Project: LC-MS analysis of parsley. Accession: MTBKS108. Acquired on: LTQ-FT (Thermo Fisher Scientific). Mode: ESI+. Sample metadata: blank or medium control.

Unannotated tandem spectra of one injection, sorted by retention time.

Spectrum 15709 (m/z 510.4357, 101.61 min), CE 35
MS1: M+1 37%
(177.0440,56); (283.1325,1000)
(464.7183,61); (465.3585,281)
(492.5799,87); (493.4650,55)

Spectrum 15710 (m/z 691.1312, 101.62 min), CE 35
(238.8980,121); (320.3917,87)
(327.3599,85); (354.3055,66)
(374.4431,69); (386.6707,73)
(392.9443,71); (401.1593,118)
(409.2700,92); (425.4233,69)
(455.4740,125); (524.5482,153)
(527.3760,422); (531.4705,123)
(555.2802,109); (561.4733,77)
(586.3305,73); (631.1960,141)
(633.5283,81); (636.9572,73)
(644.6709,85); (645.5567,306)
(646.9990,78); (648.2563,166)
(654.5662,154); (662.1727,126)
(672.5948,1000); (673.7602,536)

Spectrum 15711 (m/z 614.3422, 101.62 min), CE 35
(221.1290,58); (255.2905,56)
(265.3297,77); (287.2363,58)
(307.3283,267); (309.1993,65)
(327.2332,84); (349.1017,51)
(386.7503,81); (411.1699,56)
(415.3243,555); (435.9764,52)
(442.9107,48); (479.0654,86)
(509.5367,71); (539.4230,66)
(550.4655,103); (553.3300,87)
(555.5128,73); (563.9011,51)
(565.1358,51); (567.4367,182)
(568.2544,266); (578.6688,54)
(594.8067,86); (595.7332,1000)
(596.8036,581); (597.6233,237)

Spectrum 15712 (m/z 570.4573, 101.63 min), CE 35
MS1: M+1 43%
(283.2863,42); (371.2676,1000)
(513.3809,87); (524.3232,59)
(538.6476,35); (551.5453,178)
(552.5412,230); (553.3342,423)

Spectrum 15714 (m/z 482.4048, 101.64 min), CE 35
(225.2320,31); (283.1610,875)
(463.7535,43); (465.2164,1000)

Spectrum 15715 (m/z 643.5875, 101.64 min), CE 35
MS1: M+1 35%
(253.2530,78); (257.8391,60)
(279.0644,118); (282.2333,151)
(287.1548,93); (287.9945,83)
(335.3361,233); (372.7468,118)
(373.3997,61); (403.1399,57)
(409.9224,66); (415.3297,226)
(429.4094,65); (433.1677,245)
(447.4449,74); (569.1015,114)
(575.5025,75); (579.4207,74)
(583.0065,57); (583.6443,81)
(585.7053,128); (596.7791,365)
(597.5798,132); (599.4874,122)
(614.6200,72); (624.9939,1000)
(625.7877,700); (626.6237,222)

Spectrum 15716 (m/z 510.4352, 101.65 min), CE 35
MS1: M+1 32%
(177.0657,55); (283.1464,1000)
(464.4506,58); (465.2631,360)
(492.4945,166); (493.3007,55)

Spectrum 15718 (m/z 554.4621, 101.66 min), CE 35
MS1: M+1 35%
(177.0347,49); (239.1440,33)
(327.2767,1000); (509.1783,135)
(523.1384,31); (535.5380,55)
(536.6234,318); (537.5442,38)

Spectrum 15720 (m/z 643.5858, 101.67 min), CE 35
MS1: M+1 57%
(253.1919,87); (265.1543,58)
(287.1000,79); (295.2225,48)
(331.3101,61); (371.2557,89)
(374.3148,65); (375.3497,47)
(390.6707,79); (415.2930,203)
(429.2250,49); (433.1664,114)
(477.5042,46); (491.2193,68)
(513.4971,42); (519.4047,50)
(557.3332,55); (579.4979,46)
(580.5074,82); (593.3347,51)
(593.9437,54); (596.6621,97)
(597.5484,153); (607.7681,104)
(614.5789,53); (624.6125,379)
(625.4823,1000); (626.4775,278)

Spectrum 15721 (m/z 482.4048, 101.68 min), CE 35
(225.2405,40); (283.1514,743)
(465.1202,1000)

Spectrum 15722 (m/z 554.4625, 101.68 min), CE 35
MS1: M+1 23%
(177.1335,44); (221.1312,42)
(239.2908,33); (283.1866,36)
(327.3077,1000); (509.1935,176)
(536.5861,228); (537.2171,120)

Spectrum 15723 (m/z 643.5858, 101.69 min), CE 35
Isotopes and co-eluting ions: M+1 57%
(225.1278,84); (309.0202,94)
(314.2364,112); (321.1644,86)
(327.2953,322); (335.3422,122)
(353.1732,105); (373.3705,150)
(390.4238,84); (415.3868,110)
(434.3394,104); (445.3835,106)
(459.4460,105); (523.0755,152)
(557.2043,129); (563.4691,133)
(581.1716,117); (583.4957,91)
(585.7130,116); (591.3904,90)
(597.6848,233); (598.8840,239)
(607.7695,167); (608.9489,276)
(612.1229,100); (625.8581,691)
(626.5541,1000); (627.4335,979)

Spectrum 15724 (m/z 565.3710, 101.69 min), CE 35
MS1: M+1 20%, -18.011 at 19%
(237.1604,45); (253.0699,1000)
(254.1866,136); (281.3233,389)
(311.2339,31); (313.2737,35)
(327.3318,81); (505.3284,70)
(519.5377,38); (529.3865,50)
(533.3248,34); (546.6068,177)
(547.5693,622); (548.4863,165)

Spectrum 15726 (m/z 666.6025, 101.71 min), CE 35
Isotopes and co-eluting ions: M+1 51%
(296.3318,72); (324.7086,91)
(336.3015,38); (412.2632,47)
(423.4796,55); (464.2512,49)
(479.1818,70); (482.5490,92)
(519.5385,110); (520.9594,37)
(521.6571,46); (546.6551,44)
(565.5077,85); (578.5146,52)
(579.3843,98); (595.5439,130)
(606.6634,35); (608.4376,124)
(609.0474,62); (610.1235,114)
(620.4269,63); (622.8113,171)
(631.1671,55); (635.4910,48)
(643.3184,59); (647.6781,328)
(648.6290,1000); (649.8258,141)

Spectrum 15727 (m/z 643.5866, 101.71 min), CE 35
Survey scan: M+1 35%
(265.2332,67); (287.1589,136)
(297.2694,55); (335.4069,95)
(370.7498,76); (373.4384,87)
(389.4789,105); (391.7538,71)
(415.1226,138); (421.3394,67)
(425.2593,77); (433.3007,117)
(491.2729,60); (553.2897,57)
(567.2580,57); (579.4792,75)
(580.2897,116); (585.6151,116)
(596.7308,160); (597.3886,114)
(598.3111,105); (599.3287,92)
(607.5429,106); (614.6629,112)
(615.6747,62); (624.6148,654)
(625.5154,1000); (626.4346,255)

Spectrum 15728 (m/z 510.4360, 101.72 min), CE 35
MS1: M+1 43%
(177.0815,46); (283.1611,1000)
(315.0477,33); (464.6616,110)
(465.3786,354); (491.8035,59)
(492.4884,171)

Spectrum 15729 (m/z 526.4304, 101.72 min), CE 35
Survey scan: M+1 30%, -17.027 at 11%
(327.2384,1000); (328.2021,135)
(508.5997,69); (509.2260,735)
(510.2347,152)

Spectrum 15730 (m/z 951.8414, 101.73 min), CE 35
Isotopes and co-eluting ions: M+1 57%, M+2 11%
(431.2027,68); (432.2552,68)
(449.2645,63); (684.4979,39)
(697.6454,74); (698.5706,95)
(699.3497,39); (701.4416,40)
(702.3240,61); (893.7308,67)
(894.8663,40); (907.9643,37)
(934.7427,88); (935.8143,95)
(936.8813,1000); (937.9348,258)

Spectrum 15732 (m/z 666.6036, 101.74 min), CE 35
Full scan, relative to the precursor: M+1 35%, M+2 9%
(311.3312,358); (336.2661,155)
(378.2947,66); (380.9160,72)
(384.4214,217); (404.3610,72)
(419.4801,66); (428.4940,121)
(458.4141,53); (478.6970,63)
(494.4941,113); (498.5103,55)
(535.6224,76); (566.7476,56)
(577.4360,71); (584.3191,117)
(601.6021,70); (607.1317,183)
(608.3018,287); (608.9527,62)
(609.9465,73); (611.7380,105)
(630.6491,140); (639.0566,171)
(646.3821,120); (647.6189,857)
(648.6419,1000); (649.5269,121)

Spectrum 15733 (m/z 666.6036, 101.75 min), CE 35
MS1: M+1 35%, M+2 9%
(220.7765,65); (311.1298,193)
(319.7297,57); (336.3707,60)
(389.1776,136); (397.4734,97)
(407.2953,58); (411.2389,83)
(415.4153,60); (423.3972,95)
(451.0031,60); (481.6699,53)
(484.6653,107); (560.7528,54)
(581.3616,57); (593.2563,81)
(594.9106,98); (603.6392,91)
(607.2770,60); (609.6444,89)
(621.5999,310); (623.5700,101)
(632.4144,94); (635.4359,80)
(637.4679,82); (648.8463,695)
(649.6629,1000); (650.5313,89)

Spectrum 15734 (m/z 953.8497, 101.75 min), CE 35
(431.2606,108); (432.2307,61)
(433.3462,44); (449.2487,70)
(450.2436,34); (684.0860,45)
(697.9402,46); (698.7417,92)
(702.3165,54); (893.2361,40)
(917.5896,36); (934.6671,86)
(936.2319,124); (936.9700,1000)
(937.9498,264)

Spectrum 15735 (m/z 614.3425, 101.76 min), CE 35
(265.1583,72); (282.2203,283)
(283.3278,88); (311.3814,59)
(335.3270,62); (371.3192,72)
(393.3298,58); (415.3234,608)
(509.5129,87); (524.3307,96)
(531.4534,62); (550.5227,73)
(553.3528,173); (557.5134,69)
(564.3459,65); (567.4478,309)
(568.4662,231); (569.5536,77)
(577.3697,125); (578.4645,71)
(579.1442,70); (582.2767,102)
(584.5868,64); (585.8039,79)
(595.0716,90); (595.6960,1000)
(596.5656,680); (597.3431,754)

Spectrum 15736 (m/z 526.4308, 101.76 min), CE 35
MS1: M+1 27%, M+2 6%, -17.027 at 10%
(327.1908,932); (328.1882,132)
(495.2870,30); (509.1556,1000)
(510.3168,151)

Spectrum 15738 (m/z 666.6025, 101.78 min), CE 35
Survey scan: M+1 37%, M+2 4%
(324.1901,42); (336.1825,59)
(370.7441,30); (385.1074,68)
(413.2460,38); (429.1705,33)
(472.6558,53); (497.2487,41)
(510.4219,67); (533.4067,34)
(554.3010,61); (574.5700,47)
(590.6481,39); (592.7393,73)
(604.8077,31); (609.4205,61)
(630.6312,81); (634.3760,65)
(647.7018,112); (648.6505,1000)
(649.6925,99)

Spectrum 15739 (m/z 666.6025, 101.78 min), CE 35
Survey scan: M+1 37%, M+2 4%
(312.2442,68); (336.3799,142)
(341.1490,114); (384.4103,103)
(389.2003,127); (407.3170,74)
(429.2323,111); (436.4568,53)
(451.4455,68); (452.7007,146)
(453.8889,49); (509.4560,116)
(510.4037,109); (512.3660,112)
(521.4123,244); (568.4865,102)
(580.8621,127); (583.0627,59)
(594.7785,99); (607.3263,131)
(621.5192,209); (631.4095,200)
(635.3410,56); (639.4462,75)
(640.7527,116); (648.9407,557)
(649.6785,1000); (650.6730,136)

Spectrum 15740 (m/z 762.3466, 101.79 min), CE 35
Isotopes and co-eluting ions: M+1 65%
(297.2714,42); (497.2245,63)
(507.4371,92); (508.6827,30)
(589.7576,43); (601.5923,39)
(610.2174,36); (687.4776,32)
(699.7748,40); (703.4981,35)
(715.7756,40); (727.1746,37)
(733.5724,34); (743.7346,190)
(744.4877,126); (745.1801,1000)
(745.9042,57)

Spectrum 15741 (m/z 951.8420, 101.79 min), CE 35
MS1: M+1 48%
(431.1639,123); (433.4242,34)
(447.1473,39); (449.4144,38)
(472.2871,34); (697.6899,108)
(701.4509,92); (703.9965,31)
(892.4930,32); (933.1118,74)
(933.7460,86); (934.6682,93)
(935.9078,1000)

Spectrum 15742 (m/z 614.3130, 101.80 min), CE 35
(225.0221,43); (243.1494,35)
(282.3094,168); (283.3533,226)
(306.3398,35); (309.2161,34)
(333.1269,48); (415.3153,251)
(439.3233,53); (463.2499,56)
(464.2338,35); (501.3687,34)
(509.4590,39); (527.5165,40)
(533.0900,54); (553.4030,79)
(557.1964,86); (560.8621,39)
(567.5321,134); (568.5423,182)
(571.6478,36); (577.7791,65)
(578.5232,49); (582.8173,42)
(594.9721,61); (595.6378,1000)
(596.5298,621); (597.4771,388)

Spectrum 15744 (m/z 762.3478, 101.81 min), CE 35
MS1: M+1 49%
(477.4091,30); (497.1099,74)
(506.9986,44); (507.7700,30)
(579.2007,38); (701.6321,40)
(715.5401,40); (726.0173,40)
(743.5937,100); (744.5718,358)
(745.2697,1000); (745.9413,42)

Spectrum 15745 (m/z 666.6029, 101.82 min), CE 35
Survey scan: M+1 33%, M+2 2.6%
(307.8962,70); (336.3491,62)
(353.3466,54); (365.2063,37)
(371.2966,127); (373.3375,62)
(414.2226,59); (457.3260,135)
(549.4326,45); (551.6970,37)
(553.5347,137); (555.0377,42)
(556.7637,50); (579.4531,41)
(594.6299,41); (595.7246,37)
(596.7883,70); (599.6223,39)
(605.4909,60); (607.2933,226)
(621.2790,60); (623.5652,122)
(631.6924,68); (639.6063,79)
(649.1157,1000); (649.9207,265)
(650.8572,58); (652.0788,40)

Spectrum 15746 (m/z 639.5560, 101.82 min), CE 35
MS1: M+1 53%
(249.1311,45); (273.3155,42)
(283.2791,66); (311.2767,57)
(313.2942,41); (325.2571,42)
(341.1666,43); (369.3282,144)
(371.2946,282); (373.2517,53)
(387.2261,99); (388.6533,47)
(389.3878,509); (405.3444,59)
(406.8551,300); (557.4971,37)
(575.4576,73); (582.5091,33)
(589.6227,37); (592.7126,92)
(593.6153,72); (602.8653,44)
(604.6106,48); (607.5143,64)
(611.6386,276); (620.7209,332)
(621.4849,1000); (622.2078,110)

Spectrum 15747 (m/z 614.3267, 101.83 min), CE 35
(282.3187,222); (283.3027,134)
(297.1341,31); (307.3384,126)
(314.7593,48); (371.3385,32)
(414.4974,38); (415.1868,189)
(505.2277,32); (532.6103,32)
(539.4593,49); (550.4808,42)
(553.4793,51); (557.4892,38)
(567.6483,137); (568.4878,118)
(569.4510,84); (577.6120,86)
(595.6808,1000); (596.6479,391)
(597.5697,135)

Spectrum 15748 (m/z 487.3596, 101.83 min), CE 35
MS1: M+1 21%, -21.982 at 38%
(197.1314,37); (293.2778,32)
(305.1832,1000); (306.2461,111)
(315.1983,68); (319.1587,35)
(366.9792,42); (375.2563,77)
(405.1831,34); (415.3853,34)
(423.2579,52); (431.2972,180)
(441.1754,139); (442.1677,45)
(443.1891,66); (451.2579,60)
(454.9247,32); (469.3350,356)
(470.4971,110)

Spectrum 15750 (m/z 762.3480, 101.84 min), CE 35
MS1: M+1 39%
(497.1754,63); (578.9531,40)
(743.6013,154); (744.6060,97)
(745.3171,1000)

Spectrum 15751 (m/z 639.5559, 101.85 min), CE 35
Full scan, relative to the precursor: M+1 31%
(189.1646,31); (203.1682,34)
(249.1601,59); (253.1320,37)
(283.2974,57); (311.2842,39)
(312.3713,32); (313.2459,39)
(341.3287,43); (369.1494,74)
(371.3402,192); (387.2506,111)
(388.8527,67); (406.3822,44)
(407.0654,214); (553.6783,44)
(575.3724,66); (593.2618,94)
(607.3071,97); (611.4864,285)
(620.8265,372); (621.5670,1000)
(622.4553,88)

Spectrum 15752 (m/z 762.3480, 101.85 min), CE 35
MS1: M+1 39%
(404.9343,40); (497.3218,39)
(498.2789,52); (507.3149,55)
(508.4340,39); (579.3012,39)
(590.6580,33); (597.1976,55)
(598.2363,40); (618.1221,42)
(717.3596,120); (719.5663,32)
(726.9733,34); (727.6533,50)
(744.6296,282); (745.4009,942)
(746.2435,1000); (747.7878,41)

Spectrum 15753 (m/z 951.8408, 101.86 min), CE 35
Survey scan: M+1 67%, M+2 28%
(431.1786,79); (521.3652,31)
(683.1884,54); (697.7441,135)
(701.4133,33); (916.5558,40)
(933.5522,93); (934.5312,80)
(935.9997,1000)

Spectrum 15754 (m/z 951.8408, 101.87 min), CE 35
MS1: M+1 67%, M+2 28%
(431.0793,71); (432.2009,98)
(433.1378,44); (450.0995,42)
(680.9134,30); (683.8904,47)
(697.5690,62); (698.6600,136)
(701.0488,38); (702.3165,105)
(893.9847,36); (907.9710,45)
(934.6184,83); (935.9227,177)
(936.9401,1000); (937.8931,333)

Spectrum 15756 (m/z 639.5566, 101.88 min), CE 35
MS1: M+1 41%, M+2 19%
(186.9973,46); (189.1026,38)
(249.2012,51); (253.1345,38)
(255.1904,30); (313.1306,103)
(369.2574,138); (371.1792,222)
(373.4080,61); (387.1763,53)
(387.8141,51); (389.2639,428)
(406.9562,216); (575.5679,45)
(583.4550,31); (593.3263,85)
(594.5032,32); (611.5895,336)
(620.7526,429); (621.4861,1000)
(622.5311,48)

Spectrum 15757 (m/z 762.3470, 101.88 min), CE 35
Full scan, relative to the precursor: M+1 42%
(497.3959,48); (503.2915,31)
(674.1359,37); (682.9966,36)
(703.8333,34); (716.8055,50)
(717.5384,62); (718.7124,46)
(719.7899,46); (744.6105,174)
(745.2686,1000); (746.2427,782)

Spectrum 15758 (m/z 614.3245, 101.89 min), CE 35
(265.1118,37); (282.2902,302)
(363.4207,30); (375.3409,39)
(392.7614,44); (415.2409,151)
(446.3947,30); (463.9530,36)
(525.3751,35); (550.3847,45)
(551.2969,38); (567.5096,105)
(568.3671,121); (569.4559,45)
(577.1647,70); (582.5517,36)
(595.7141,1000); (596.5927,251)
(597.3012,251)

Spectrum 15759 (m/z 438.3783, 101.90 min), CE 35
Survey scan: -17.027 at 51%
(239.1676,171); (419.4064,49)
(421.1233,1000)

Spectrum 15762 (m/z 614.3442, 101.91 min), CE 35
(282.2838,300); (306.8221,41)
(353.0490,32); (375.4099,49)
(415.3123,186); (435.4130,35)
(441.4842,32); (464.4609,40)
(501.3538,36); (511.3017,45)
(521.2520,42); (525.4183,44)
(532.3524,51); (550.5297,54)
(553.3040,43); (554.4629,36)
(567.6070,278); (568.4708,167)
(569.6206,36); (571.6646,54)
(577.8544,78); (578.5757,102)
(595.6263,1000); (596.6219,570)
(597.5142,219)

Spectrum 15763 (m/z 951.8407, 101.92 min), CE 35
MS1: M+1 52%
(431.2832,107); (449.1775,87)
(465.1120,45); (535.4321,37)
(599.7669,32); (697.7022,148)
(701.6662,67); (711.3823,39)
(734.4665,36); (805.8763,34)
(887.9163,31); (891.7886,41)
(907.3066,39); (932.8554,52)
(933.5797,51); (935.2325,138)
(936.0076,1000); (951.8491,144)

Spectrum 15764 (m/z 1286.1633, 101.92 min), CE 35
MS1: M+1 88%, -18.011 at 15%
(481.4131,73); (596.6942,157)
(624.5850,398); (660.4648,174)
(683.6425,278); (743.7863,145)
(749.5933,121); (841.1318,142)
(891.4814,328); (912.7167,58)
(944.5774,59); (972.4116,514)
(976.0881,222); (988.7870,130)
(991.1952,252); (1082.0902,117)
(1093.8398,89); (1141.0422,179)
(1175.1899,73); (1213.7655,87)
(1228.6497,73); (1231.0614,184)
(1240.8846,63); (1242.0177,136)
(1256.8712,292); (1261.6061,354)
(1268.5181,1000); (1270.8076,68)

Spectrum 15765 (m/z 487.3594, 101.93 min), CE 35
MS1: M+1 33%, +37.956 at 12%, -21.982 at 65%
(193.0041,66); (195.0644,46)
(237.2450,31); (305.1814,1000)
(306.1617,138); (315.3525,83)
(318.9527,56); (323.2098,39)
(339.2761,60); (375.2755,136)
(381.4253,32); (387.3469,71)
(398.3091,41); (399.4216,34)
(423.3586,137); (425.4227,34)
(429.4213,64); (431.2758,237)
(434.3882,31); (441.2303,212)
(442.0973,58); (443.4154,56)
(445.3778,58); (455.2607,110)
(459.3065,31); (468.3341,245)
(469.4608,604); (470.6664,145)

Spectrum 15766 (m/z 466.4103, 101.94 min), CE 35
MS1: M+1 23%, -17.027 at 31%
(177.1157,32); (239.1741,1000)
(283.1539,256); (284.1026,59)
(421.2333,878); (447.4504,56)
(448.3380,119); (449.2896,100)

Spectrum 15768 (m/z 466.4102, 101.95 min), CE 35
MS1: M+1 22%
(239.1081,1000); (253.1003,33)
(283.2310,137); (284.2112,63)
(402.9246,34); (421.1866,834)
(448.3841,72); (449.2457,113)

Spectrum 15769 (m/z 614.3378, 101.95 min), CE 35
(282.2623,183); (283.3351,204)
(327.2333,32); (374.7108,37)
(381.3669,42); (415.3221,124)
(550.5059,39); (552.8295,32)
(553.4607,51); (555.4017,32)
(567.5661,96); (568.5145,134)
(569.3630,68); (577.6393,88)
(578.7197,36); (581.5615,50)
(582.4804,39); (583.7039,33)
(595.6818,1000); (596.6022,343)
(597.3956,198)

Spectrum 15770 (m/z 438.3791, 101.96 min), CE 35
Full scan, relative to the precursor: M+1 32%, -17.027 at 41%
(239.2187,208); (419.4195,40)
(421.1219,1000)

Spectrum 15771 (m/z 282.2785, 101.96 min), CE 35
(95.0479,52); (109.0774,52)
(111.0409,32); (121.0862,41)
(123.0876,39); (128.1341,40)
(135.0687,65); (141.9968,45)
(149.0587,99); (156.1605,44)
(163.1738,99); (165.1045,37)
(177.2029,51); (184.2045,44)
(191.1682,39); (198.1860,52)
(212.2028,40); (226.1521,52)
(247.2151,854); (264.3191,77)
(265.2429,1000); (266.1320,39)
(267.0757,30)
